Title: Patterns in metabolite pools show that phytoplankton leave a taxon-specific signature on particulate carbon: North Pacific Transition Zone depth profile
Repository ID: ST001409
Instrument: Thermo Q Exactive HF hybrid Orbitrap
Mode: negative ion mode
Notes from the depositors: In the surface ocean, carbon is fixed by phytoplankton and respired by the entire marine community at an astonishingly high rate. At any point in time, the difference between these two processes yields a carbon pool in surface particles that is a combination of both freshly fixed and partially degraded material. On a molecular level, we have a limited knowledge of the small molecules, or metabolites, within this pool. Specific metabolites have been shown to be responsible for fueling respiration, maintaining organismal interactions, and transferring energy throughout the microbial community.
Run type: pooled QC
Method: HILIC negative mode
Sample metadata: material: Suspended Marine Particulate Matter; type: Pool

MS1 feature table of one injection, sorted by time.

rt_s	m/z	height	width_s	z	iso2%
146	119.034	1.1e5	13	-	-
146	60.974	1.7e5	20	-	-
146	72.992	1.2e5	15	-	-
147	61.005	1.9e5	25	-	-
147	268.072	1.5e5	36	-	-
147	171.102	9.0e4	5	-	-
147	156.066	7.9e4	7	-	-
148	74.993	4.0e5	27	-	-
148	61.010	1.7e5	9	-	-
148	311.169	9.8e4	15	-	-
149	82.029	1.8e5	23	-	-
149	120.056	1.2e5	9	-	-
149	92.024	1.1e5	13	-	-
149	325.185	1.0e5	13	-	-
150	226.054	1.5e5	29	-	-
150	96.976	1.1e5	13	-	-
151	100.985	1.5e5	37	-	-
151	167.053	1.2e5	36	-	-
151	91.039	9.8e4	16	-	-
152	60.979	2.0e5	34	-	-
152	80.916	1.4e5	45	-	-
152	157.086	7.5e4	9	-	-
153	281.249	1.2e5	11	-	-
154	107.035	3.6e5	4	-	-
154	124.051	2.4e5	15	-	-
154	184.007	1.6e5	20	-	-
154	81.045	1.4e5	9	-	-
154	101.023	1.3e5	24	-	-
156	117.018	2.0e5	14	-	-
157	143.071	1.1e5	13	-	-
157	99.044	1.1e5	22	-	-
159	562.874	1.2e5	6	-	-
159	122.033	7.9e4	8	-	-
160	421.169	1.2e5	19	-	-
161	60.974	1.9e5	53	-	-
161	61.006	1.4e5	9	-	-
161	117.091	8.7e4	7	-	-
162	61.009	1.5e5	42	-	-
164	125.899	2.1e5	20	-	-
164	227.537	2.0e5	16	-	-
164	171.066	1.2e5	19	-	-
164	338.910	1.1e5	10	-	-
165	109.040	4.7e5	5	-	-
165	107.035	3.9e5	4	-	-
165	82.040	3.7e5	5	-	-
165	91.029	2.3e5	38	-	-
165	132.056	2.1e5	9	-	-
165	213.073	1.3e5	14	-	-
165	111.019	9.9e4	8	-	-
166	61.027	3.5e5	11	-	-
166	61.998	1.9e5	11	-	-
167	238.128	1.3e5	6	-	-
168	130.930	1.4e5	27	-	-
168	104.042	8.9e4	15	-	-
169	346.873	1.4e5	6	-	-
169	325.185	1.2e5	8	-	-
170	82.029	2.0e5	12	-	-
170	158.008	1.4e5	49	-	-
170	123.055	1.3e5	10	-	-
171	158.911	1.1e5	19	-	-
172	125.035	3.6e5	21	-	-
175	227.538	2.1e5	24	-	-
177	171.066	1.0e5	10	-	-
177	91.039	9.9e4	13	-	-
178	61.027	3.2e5	29	-	-
178	61.003	2.7e5	10	-	-
178	167.053	1.3e5	14	-	-
179	122.032	7.4e4	6	-	-
182	60.975	2.0e5	15	-	-
184	60.957	3.6e5	62	-	-
185	61.010	2.1e5	27	-	-
185	102.055	9.9e4	11	-	-
188	89.023	1.8e5	51	-	-
188	201.124	1.4e5	18	-	-
188	281.249	1.4e5	22	-	-
188	268.072	1.4e5	23	-	-
189	61.036	3.3e5	36	-	-
189	182.013	1.0e5	21	-	-
189	238.128	9.1e4	6	-	-
190	158.008	1.5e5	25	-	-
190	143.071	1.1e5	5	-	-
191	158.911	1.1e5	19	-	-
191	78.918	1.0e5	10	-	-
192	60.979	2.2e5	8	-	-
193	346.873	1.8e5	32	-	-
193	348.870	1.5e5	17	-	-
195	196.910	4.1e5	13	-	-
195	214.833	2.3e5	14	-	-
195	82.960	1.3e5	17	-	-
195	130.930	1.3e5	16	-	-
195	68.013	1.2e5	8	-	-
195	111.019	1.2e5	7	-	-
195	213.073	1.0e5	13	-	-
196	61.017	3.4e5	23	-	-
196	212.835	1.7e5	16	-	-
196	72.992	1.4e5	23	-	-
196	96.008	1.2e5	12	-	-
196	126.904	1.2e5	11	-	-
196	96.976	1.1e5	28	-	-
197	426.840	2.7e5	49	-	-
197	105.935	1.5e5	58	-	-
198	205.867	4.1e5	19	-	-
198	203.869	3.7e5	39	-	-
198	100.039	1.5e5	56	-	-
198	145.051	1.4e5	13	-	-
198	72.008	9.7e4	5	-	-
198	123.901	4.2e5	119	-	-
199	125.899	1.9e5	29	-	-
199	143.071	1.3e5	8	-	-
199	325.185	1.0e5	5	-	-
199	151.039	1.0e5	9	-	-
199	173.045	8.5e4	10	-	-
200	428.838	2.5e5	33	-	-
201	132.056	2.7e5	21	-	-
201	560.877	2.2e5	20	-	-
201	105.045	1.3e5	8	-	-
201	238.128	1.2e5	5	-	-
202	226.054	1.4e5	48	-	-
202	210.059	1.2e5	16	-	-
203	82.040	3.4e5	8	-	-
203	60.974	1.9e5	5	-	-
203	300.980	1.5e5	19	-	-
203	562.876	1.1e5	5	-	-
203	114.019	8.8e4	13	-	-
204	336.328	8.8e4	6	-	-
205	109.040	4.0e5	25	-	-
205	61.027	3.3e5	15	-	-
205	91.029	3.0e5	12	-	-
205	61.005	2.1e5	16	-	-
205	81.045	1.3e5	17	-	-
205	120.056	1.3e5	10	-	-
205	160.911	1.2e5	11	-	-
205	95.024	1.0e5	14	-	-
205	150.067	9.4e4	7	-	-
205	111.019	8.8e4	5	-	-
206	91.039	1.1e5	12	-	-
207	127.039	8.4e4	7	-	-
208	199.170	1.4e5	35	-	-
209	60.957	2.8e5	17	-	-
209	187.109	1.2e5	13	-	-
209	167.053	1.2e5	19	-	-
209	61.002	4.6e5	16	-	-
209	227.532	2.3e5	58	-	-
209	61.010	1.5e5	6	-	-
210	137.035	2.7e5	32	-	-
210	101.023	1.5e5	44	-	-
210	96.008	9.1e4	6	-	-
212	421.170	1.2e5	8	-	-
213	102.055	1.2e5	9	-	-
213	268.072	1.1e5	9	-	-
214	168.058	8.8e4	5	-	-
215	61.017	2.8e5	5	-	-
215	60.980	1.9e5	24	-	-
215	123.056	1.6e5	48	-	-
215	138.019	1.1e5	34	-	-
217	169.069	4.4e5	8	-	-
217	325.185	1.4e5	10	-	-
218	141.074	1.3e5	5	-	-
218	93.045	1.3e5	13	-	-
218	355.099	9.6e4	9	-	-
219	61.004	1.9e5	9	-	-
219	110.024	1.1e5	6	-	-
220	81.045	1.7e5	5	-	-
220	100.039	1.4e5	24	-	-
221	91.029	2.5e5	17	-	-
221	98.024	1.4e5	60	-	-
221	79.956	1.3e5	38	-	-
221	311.169	1.3e5	28	-	-
222	167.053	1.3e5	21	-	-
223	171.066	1.4e5	40	-	-
223	80.916	1.2e5	25	-	-
224	60.974	1.9e5	22	-	-
224	160.911	1.1e5	8	-	-
224	96.976	8.7e4	7	-	-
225	116.906	9.9e4	9	-	-
226	210.059	1.2e5	8	-	-
226	119.034	1.2e5	15	-	-
227	61.027	3.3e5	11	-	-
227	118.903	1.3e5	6	-	-
227	421.170	1.1e5	5	-	-
227	158.911	1.1e5	17	-	-
228	381.204	2.9e5	144	-	-
229	111.019	2.0e5	20	-	-
229	60.974	1.8e5	24	-	-
229	72.992	1.4e5	12	-	-
230	115.076	4.4e5	104	-	-
230	81.045	1.4e5	11	-	-
230	114.935	2.7e5	11	-	-
230	129.091	1.7e5	53	-	-
231	61.010	1.6e5	16	-	-
231	241.996	8.9e4	6	-	-
232	239.140	2.4e5	30	-	-
232	112.998	1.9e5	12	-	-
232	281.249	1.3e5	31	-	-
234	60.979	1.4e5	6	-	-
235	186.007	1.8e5	21	-	-
235	206.047	1.7e5	102	-	-
236	122.024	1.2e5	18	-	-
237	110.975	3.3e5	14	-	-
237	61.027	3.3e5	13	-	-
238	96.976	1.4e5	9	-	-
239	143.071	1.3e5	24	-	-
239	80.916	1.3e5	12	-	-
240	61.018	4.7e5	17	-	-
241	227.531	2.1e5	20	-	-
241	88.003	1.8e5	105	-	-
241	82.953	1.7e5	7	-	-
241	81.045	1.3e5	6	-	-
242	114.935	2.1e5	38	-	-
242	227.527	1.4e5	6	-	-
242	293.177	1.1e5	5	-	-
242	339.905	1.0e5	5	-	-
243	82.029	1.1e5	5	-	-
244	61.005	2.2e5	14	-	-
244	151.039	8.3e4	8	-	-
245	110.024	1.3e5	14	-	-
245	91.039	9.2e4	17	-	-
247	100.039	1.2e5	11	-	-
248	226.055	1.2e5	9	-	-
249	152.038	2.1e5	8	-	-
249	123.055	1.4e5	11	-	-
249	238.128	1.2e5	17	-	-
249	132.056	1.1e5	14	-	-
252	249.971	2.0e5	126	-	-
252	61.009	1.5e5	10	-	-
253	227.529	2.2e5	15	-	-
253	143.071	9.7e4	14	-	-
254	61.010	1.9e5	27	-	-
254	60.973	1.7e5	8	-	-
254	336.328	1.3e5	12	-	-
254	160.911	1.1e5	17	-	-
255	60.975	1.6e5	10	-	-
256	79.956	1.3e5	9	-	-
257	61.027	2.7e5	7	-	-
258	120.056	1.3e5	14	-	-
259	158.911	1.1e5	20	-	-
259	111.019	9.5e4	19	-	-
259	138.019	7.6e4	6	-	-
261	91.029	2.2e5	30	-	-
261	92.024	2.0e5	9	-	-
261	107.043	1.5e5	7	-	-
261	241.997	9.7e4	5	-	-
262	95.024	1.4e5	9	-	-
262	139.006	1.2e5	11	-	-
263	91.021	3.7e5	152	-	-
263	60.957	3.3e5	60	-	-
263	158.008	1.4e5	50	-	-
263	117.018	1.3e5	40	-	-
264	115.039	3.2e5	75	-	-
264	100.039	1.4e5	28	-	-
265	213.073	1.4e5	16	-	-
265	167.053	9.5e4	8	-	-
265	227.526	2.2e5	24	-	-
265	60.978	2.0e5	20	-	-
265	102.055	1.2e5	14	-	-
265	421.170	1.0e5	16	-	-
266	194.076	1.5e5	40	-	-
266	72.992	1.5e5	11	-	-
266	226.054	1.1e5	12	-	-
267	184.007	1.0e5	10	-	-
268	60.957	2.6e5	13	-	-
268	281.249	1.3e5	38	-	-
268	114.019	1.3e5	20	-	-
269	227.202	2.3e5	140	-	-
270	61.009	2.2e5	26	-	-
270	96.976	1.3e5	9	-	-
270	115.003	1.1e5	6	-	-
272	139.032	4.0e5	24	-	-
273	61.027	3.3e5	22	-	-
273	145.051	1.9e5	8	-	-
273	81.045	1.6e5	28	-	-
275	311.170	1.2e5	40	-	-
275	119.034	8.7e4	5	-	-
276	167.053	1.2e5	8	-	-
277	325.185	1.2e5	40	-	-
278	117.055	8.4e4	10	-	-
279	82.029	1.7e5	5	-	-
279	168.033	1.5e5	27	-	-
279	140.071	9.1e4	6	-	-
280	132.056	3.2e5	15	-	-
280	145.051	1.8e5	13	-	-
281	102.055	1.2e5	6	-	-
281	96.976	1.1e5	6	-	-
281	78.918	1.1e5	10	-	-
282	284.268	3.5e5	79	-	-
282	88.003	1.7e5	39	-	-
282	100.985	1.3e5	25	-	-
283	60.974	1.7e5	17	-	-
284	336.328	1.3e5	6	-	-
286	98.024	1.7e5	12	-	-
286	91.039	1.1e5	16	-	-
287	93.000	3.0e5	12	-	-
287	61.998	2.1e5	8	-	-
287	143.071	1.2e5	9	-	-
287	171.066	1.8e5	28	-	-
287	81.045	1.1e5	7	-	-
288	188.905	3.1e5	9	-	-
289	61.027	3.7e5	22	-	-
289	110.024	1.2e5	9	-	-
290	61.003	3.9e5	12	-	-
290	362.715	1.7e5	10	-	-
290	112.998	1.3e5	11	-	-
291	316.740	1.7e5	8	-	-
291	226.831	1.1e5	5	-	-
292	119.034	8.7e4	7	-	-
294	60.979	1.9e5	33	-	-
295	63.991	1.9e5	14	-	-
295	213.073	1.1e5	21	-	-
296	138.019	9.4e4	13	-	-
297	273.077	2.7e5	17	-	-
298	268.072	1.2e5	26	-	-
298	171.066	1.2e5	8	-	-
298	160.911	1.1e5	6	-	-
299	60.957	3.5e5	86	-	-
299	146.965	2.0e5	17	-	-
300	102.055	1.0e5	5	-	-
301	132.056	1.3e5	9	-	-
301	116.906	1.1e5	17	-	-
301	120.056	9.8e4	4	-	-
303	60.975	2.0e5	7	-	-
304	117.018	1.4e5	61	-	-
307	293.177	8.4e4	6	-	-
308	115.076	4.4e5	88	-	-
308	112.985	9.2e4	5	-	-
309	72.992	1.9e5	48	-	-
309	61.027	2.8e5	12	-	-
310	178.081	2.1e5	19	-	-
311	180.094	3.9e5	27	-	-
311	61.009	2.0e5	54	-	-
312	88.003	1.3e5	38	-	-
312	311.170	1.1e5	27	-	-
312	238.128	1.1e5	28	-	-
313	98.024	1.5e5	13	-	-
313	111.019	8.1e4	6	-	-
314	61.027	3.0e5	14	-	-
314	102.055	1.1e5	6	-	-
315	91.029	4.8e5	5	-	-
315	81.045	2.4e5	14	-	-
315	135.097	2.3e5	27	-	-
315	82.029	2.2e5	16	-	-
315	92.024	2.0e5	5	-	-
315	110.035	1.9e5	6	-	-
315	95.024	1.3e5	9	-	-
315	226.054	1.2e5	53	-	-
315	325.185	1.2e5	5	-	-
315	160.911	1.0e5	10	-	-
316	132.056	3.7e5	8	-	-
316	93.034	2.9e5	14	-	-
317	114.019	8.4e4	8	-	-
318	281.249	1.3e5	46	-	-
319	65.997	1.6e5	6	-	-
320	390.176	1.8e5	28	-	-
320	171.066	1.8e5	13	-	-
320	158.008	1.5e5	39	-	-
320	193.067	1.4e5	29	-	-
320	112.998	1.4e5	42	-	-
322	227.525	2.2e5	52	-	-
322	110.024	9.9e4	5	-	-
325	170.082	8.0e4	7	-	-
326	60.978	1.3e5	19	-	-
327	107.035	2.3e5	6	-	-
327	80.916	1.2e5	4	-	-
327	336.328	1.1e5	32	-	-
328	86.024	1.7e5	19	-	-
328	98.024	1.4e5	28	-	-
328	158.911	1.1e5	11	-	-
328	116.906	8.1e4	9	-	-
329	173.045	1.0e5	16	-	-
330	196.867	1.6e5	26	-	-
330	325.185	1.4e5	15	-	-
330	226.109	8.9e4	5	-	-
331	172.122	7.9e4	10	-	-
333	115.939	3.4e5	14	-	-
333	296.799	3.2e5	9	-	-
333	171.066	1.3e5	25	-	-
333	562.875	8.9e4	5	-	-
334	136.040	3.7e5	18	-	-
334	216.830	3.1e5	14	-	-
334	383.733	2.4e5	9	-	-
334	305.764	1.9e5	16	-	-
334	385.731	1.3e5	5	-	-
334	206.870	8.8e4	7	-	-
334	168.058	8.2e4	12	-	-
335	172.007	4.9e5	13	-	-
335	105.935	3.2e5	12	-	-
335	194.868	2.1e5	10	-	-
335	430.836	1.9e5	19	-	-
335	437.804	1.8e5	18	-	-
335	517.771	1.7e5	13	-	-
336	130.930	4.3e5	13	-	-
336	125.899	3.5e5	15	-	-
336	132.929	2.1e5	9	-	-
336	227.526	1.9e5	7	-	-
336	127.896	1.9e5	22	-	-
336	519.769	1.3e5	6	-	-
337	303.766	3.2e5	12	-	-
337	61.010	2.2e5	17	-	-
337	301.768	2.1e5	12	-	-
337	346.873	2.0e5	27	-	-
338	61.002	3.8e5	7	-	-
